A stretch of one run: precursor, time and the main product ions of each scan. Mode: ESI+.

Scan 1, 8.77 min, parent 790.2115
111.040:15%, 184.076:100%, 198.973:27%, 201.115:44%, 216.982:21%, 223.063:16%, 261.222:22%, 263.239:16%, 285.007:16%, 313.237:83%, 335.262:76%, 355.071:21%, 401.217:58%, 402.219:19%, 418.991:18%, 481.271:29%, 513.340:17%, 573.484:76%, 574.487:21%, 575.503:55%, 681.381:26%, 788.607:20%

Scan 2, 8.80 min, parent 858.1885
167.053:6%, 223.067:15%, 224.067:17%, 225.046:7%, 262.252:6%, 283.019:62%, 285.009:6%, 299.063:13%, 300.066:13%, 355.075:20%, 356.073:21%, 357.067:36%, 358.064:8%, 359.033:9%, 360.035:6%, 361.025:9%, 417.026:7%, 430.084:7%, 431.090:11%, 573.496:7%, 577.520:7%, 858.185:100%

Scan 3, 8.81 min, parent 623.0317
245.938:4%, 269.938:4%, 274.933:4%, 289.944:6%, 291.942:4%, 331.954:10%, 351.960:9%, 353.958:6%, 391.976:4%, 393.970:26%, 395.964:5%, 413.978:12%, 415.971:13%, 455.987:15%, 457.987:5%, 475.993:22%, 477.989:40%, 540.005:100%, 541.008:12%, 558.017:36%, 559.018:4%, 623.032:87%

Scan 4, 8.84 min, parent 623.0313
125.990:4%, 287.949:6%, 289.942:7%, 291.940:4%, 329.964:5%, 331.954:12%, 333.950:6%, 351.960:7%, 353.955:4%, 373.964:5%, 393.970:21%, 413.977:19%, 415.972:13%, 455.985:22%, 475.993:22%, 477.988:36%, 478.985:5%, 540.005:98%, 541.007:13%, 558.017:34%, 559.025:5%, 623.031:100%

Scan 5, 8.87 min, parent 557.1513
209.034:5%, 223.064:8%, 224.064:15%, 225.046:18%, 226.046:14%, 227.041:18%, 239.095:7%, 241.091:9%, 285.013:13%, 286.013:11%, 287.006:13%, 288.007:5%, 299.059:14%, 300.060:11%, 301.060:17%, 302.061:12%, 355.069:5%, 356.074:8%, 357.070:17%, 358.070:5%, 361.021:5%, 557.151:100%

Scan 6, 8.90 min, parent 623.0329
204.974:4%, 269.937:5%, 289.943:6%, 290.926:4%, 331.951:7%, 349.961:4%, 351.960:7%, 353.957:6%, 393.970:24%, 395.969:6%, 413.977:15%, 415.973:14%, 455.987:20%, 457.984:7%, 475.997:21%, 477.990:36%, 478.983:5%, 540.006:92%, 541.010:11%, 558.016:31%, 620.118:6%, 623.032:100%

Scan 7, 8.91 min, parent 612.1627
167.056:4%, 207.034:3%, 223.064:66%, 224.065:14%, 225.043:57%, 226.043:9%, 227.034:5%, 266.999:4%, 281.052:11%, 285.009:21%, 286.009:3%, 287.007:3%, 297.082:7%, 299.062:100%, 300.062:25%, 301.060:12%, 303.020:5%, 355.070:47%, 356.070:18%, 357.069:12%, 359.030:3%, 373.078:5%

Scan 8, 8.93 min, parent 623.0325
287.947:6%, 289.945:6%, 290.928:5%, 311.947:5%, 331.954:15%, 333.951:4%, 351.959:9%, 353.954:7%, 391.975:5%, 393.970:23%, 395.966:4%, 413.977:19%, 415.973:17%, 455.986:20%, 457.987:5%, 475.993:21%, 477.989:44%, 478.988:5%, 540.005:100%, 541.009:11%, 558.015:30%, 623.031:94%

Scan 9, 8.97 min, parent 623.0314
287.947:5%, 289.942:9%, 290.929:5%, 291.937:5%, 329.957:4%, 331.955:13%, 333.950:5%, 351.961:6%, 353.954:5%, 393.972:26%, 411.984:4%, 413.976:15%, 415.973:12%, 455.986:19%, 457.984:6%, 475.994:21%, 477.991:40%, 540.006:100%, 541.009:13%, 558.018:36%, 559.020:4%, 623.031:82%

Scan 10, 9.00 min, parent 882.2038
147.067:15%, 149.046:21%, 167.056:62%, 225.046:11%, 239.096:48%, 240.095:14%, 241.098:12%, 299.065:17%, 300.066:13%, 418.992:17%, 478.963:16%, 591.260:100%, 594.934:36%, 595.941:27%, 596.942:22%, 597.930:12%, 608.991:20%, 609.274:29%, 609.991:19%, 610.978:14%, 683.010:17%, 685.002:12%

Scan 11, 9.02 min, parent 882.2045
149.044:30%, 167.056:88%, 168.057:25%, 239.101:40%, 299.062:31%, 418.995:22%, 419.999:26%, 475.014:21%, 478.963:34%, 479.963:25%, 591.262:100%, 594.937:63%, 595.939:41%, 596.938:38%, 608.993:35%, 609.274:41%, 609.985:20%, 612.955:24%, 669.953:20%, 670.946:21%, 685.007:20%, 869.553:27%

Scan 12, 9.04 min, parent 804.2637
167.055:31%, 223.064:39%, 225.044:25%, 239.095:29%, 281.051:11%, 285.010:21%, 297.083:14%, 299.062:77%, 300.061:26%, 301.057:12%, 355.070:100%, 356.070:30%, 357.068:21%, 359.029:66%, 360.030:26%, 361.025:18%, 371.101:28%, 372.100:11%, 373.080:13%, 415.037:14%, 429.087:25%, 430.086:12%

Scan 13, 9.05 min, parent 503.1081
149.044:20%, 167.056:35%, 168.052:8%, 169.057:10%, 188.092:3%, 225.042:8%, 239.094:22%, 240.097:6%, 265.019:4%, 281.052:11%, 283.029:17%, 299.062:100%, 300.063:33%, 301.059:9%, 321.228:3%, 326.976:6%, 344.974:27%, 345.982:8%, 359.030:4%, 415.061:5%, 417.032:3%, 418.270:3%

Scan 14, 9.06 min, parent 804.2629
167.055:62%, 223.065:32%, 225.044:30%, 239.095:31%, 281.052:11%, 285.012:35%, 299.062:97%, 300.060:28%, 301.058:19%, 303.019:11%, 355.070:100%, 356.070:20%, 357.069:20%, 359.029:79%, 360.030:26%, 361.026:18%, 371.103:19%, 415.033:15%, 418.998:10%, 429.087:29%, 430.090:15%, 467.101:10%

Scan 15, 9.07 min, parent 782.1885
167.055:5%, 184.073:14%, 223.064:10%, 224.066:5%, 225.046:6%, 285.013:5%, 287.007:5%, 299.062:14%, 300.063:10%, 301.060:13%, 355.070:16%, 356.071:18%, 357.068:23%, 358.069:12%, 359.028:11%, 360.030:7%, 361.025:12%, 362.029:6%, 371.101:5%, 373.097:7%, 431.088:5%, 782.188:100%

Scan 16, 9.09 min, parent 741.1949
149.046:10%, 167.056:44%, 168.054:7%, 225.042:25%, 239.096:33%, 240.095:10%, 281.051:13%, 285.011:13%, 299.062:100%, 300.062:20%, 301.057:11%, 341.021:6%, 344.979:18%, 345.977:7%, 355.070:20%, 359.029:57%, 360.029:15%, 361.025:15%, 415.038:18%, 416.036:6%, 429.092:10%, 573.486:7%

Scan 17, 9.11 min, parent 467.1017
121.102:1%, 137.128:1%, 167.054:1%, 184.133:1%, 224.067:1%, 225.048:2%, 226.042:2%, 266.995:1%, 269.979:1%, 281.056:1%, 301.060:1%, 313.272:1%, 351.213:1%, 360.029:1%, 361.026:7%, 373.101:1%, 382.799:1%, 427.356:1%, 465.248:1%, 467.104:100%

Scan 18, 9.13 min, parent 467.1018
123.121:3%, 133.105:2%, 147.114:2%, 151.038:3%, 167.056:3%, 171.122:5%, 173.133:3%, 185.139:2%, 188.077:3%, 189.125:2%, 225.045:3%, 251.042:3%, 257.268:2%, 301.056:7%, 309.104:2%, 343.016:3%, 344.011:2%, 359.024:2%, 361.034:5%, 362.026:5%, 432.091:3%, 467.103:100%

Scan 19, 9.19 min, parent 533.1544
101.072:9%, 138.099:5%, 163.064:6%, 167.056:18%, 181.070:21%, 207.072:7%, 223.064:18%, 225.041:29%, 226.040:8%, 227.021:8%, 227.055:7%, 237.080:100%, 238.083:15%, 239.085:28%, 241.040:11%, 259.049:7%, 299.061:8%, 311.096:18%, 313.102:5%, 344.975:6%, 359.029:9%, 381.800:6%

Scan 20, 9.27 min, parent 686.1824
223.064:76%, 224.065:15%, 225.043:50%, 226.044:6%, 227.028:5%, 281.053:11%, 285.010:23%, 297.082:10%, 299.062:100%, 300.063:22%, 301.060:11%, 303.021:6%, 355.070:76%, 356.071:25%, 357.067:11%, 359.029:20%, 360.030:5%, 361.027:5%, 371.101:11%, 373.081:9%, 429.089:14%, 430.089:6%

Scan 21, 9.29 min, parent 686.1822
167.056:6%, 223.064:79%, 224.064:14%, 225.044:52%, 226.043:9%, 281.051:10%, 285.011:24%, 286.011:6%, 297.082:12%, 299.062:100%, 300.063:24%, 301.059:12%, 303.020:7%, 355.070:81%, 356.071:25%, 357.068:13%, 359.029:21%, 360.028:6%, 371.101:11%, 373.081:9%, 429.088:14%, 430.088:6%

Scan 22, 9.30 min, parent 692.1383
223.064:13%, 224.066:9%, 225.049:6%, 226.041:3%, 227.042:4%, 285.009:3%, 299.061:9%, 300.064:8%, 301.060:13%, 302.059:6%, 355.070:5%, 356.071:10%, 357.068:9%, 358.070:7%, 361.027:4%, 374.097:4%, 573.490:3%, 575.505:6%, 595.472:7%, 596.479:4%, 597.482:5%, 692.138:100%

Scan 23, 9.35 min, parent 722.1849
148.997:42%, 225.064:22%, 237.080:100%, 238.080:70%, 239.077:63%, 285.011:33%, 286.014:27%, 287.009:27%, 299.061:27%, 300.062:51%, 301.060:52%, 355.068:31%, 356.069:48%, 357.066:55%, 358.065:45%, 359.024:32%, 360.028:37%, 361.027:53%, 362.029:52%, 430.091:21%, 623.497:21%, 722.185:91%

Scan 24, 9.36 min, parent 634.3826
234.940:19%, 235.939:3%, 236.937:1%, 252.950:100%, 253.950:17%, 254.949:9%, 255.953:1%, 257.955:2%, 276.986:11%, 277.989:3%, 278.983:1%, 294.997:3%, 319.033:2%

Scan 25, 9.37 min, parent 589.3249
234.940:23%, 235.940:4%, 236.936:2%, 252.950:100%, 253.950:19%, 254.947:13%, 255.950:1%, 257.955:2%, 276.983:3%

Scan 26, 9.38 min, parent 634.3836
149.137:1%, 234.941:13%, 235.938:3%, 236.937:2%, 252.951:100%, 253.951:17%, 254.950:7%, 255.947:2%, 257.950:2%, 276.985:8%, 277.993:1%, 278.983:2%, 294.992:2%, 319.030:2%, 632.150:1%

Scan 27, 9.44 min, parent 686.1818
167.057:18%, 223.065:87%, 224.065:14%, 225.043:55%, 227.034:8%, 239.099:9%, 281.050:17%, 282.282:17%, 285.007:20%, 297.080:8%, 298.082:9%, 299.060:100%, 300.063:33%, 355.069:44%, 356.070:17%, 357.067:10%, 359.029:23%, 360.027:12%, 361.022:9%, 429.086:19%, 430.092:9%, 648.631:8%

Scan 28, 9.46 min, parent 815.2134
149.045:10%, 167.056:31%, 221.084:12%, 225.043:23%, 239.095:57%, 240.096:11%, 281.051:12%, 285.010:28%, 286.011:7%, 299.062:77%, 300.063:19%, 301.060:10%, 344.977:11%, 355.070:100%, 356.071:33%, 357.068:16%, 359.029:33%, 360.029:10%, 373.080:8%, 415.037:17%, 418.995:10%, 429.088:6%

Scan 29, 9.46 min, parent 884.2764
223.063:40%, 285.012:41%, 286.007:23%, 299.062:43%, 300.065:25%, 301.059:41%, 302.065:22%, 355.070:95%, 356.069:95%, 357.067:100%, 358.067:43%, 359.030:35%, 359.054:28%, 360.029:39%, 361.024:40%, 372.101:29%, 373.097:49%, 374.095:27%, 375.075:23%, 429.089:24%, 430.088:27%, 432.086:24%

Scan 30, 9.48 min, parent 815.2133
149.046:9%, 167.056:48%, 221.085:10%, 225.044:32%, 239.095:71%, 240.095:14%, 281.051:12%, 285.009:34%, 299.061:95%, 300.062:23%, 301.059:12%, 303.020:8%, 344.977:13%, 355.070:100%, 356.071:32%, 357.067:18%, 359.028:38%, 360.029:13%, 373.081:12%, 415.037:20%, 416.036:7%, 418.994:13%

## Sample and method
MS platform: maXis
Run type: blank
Method: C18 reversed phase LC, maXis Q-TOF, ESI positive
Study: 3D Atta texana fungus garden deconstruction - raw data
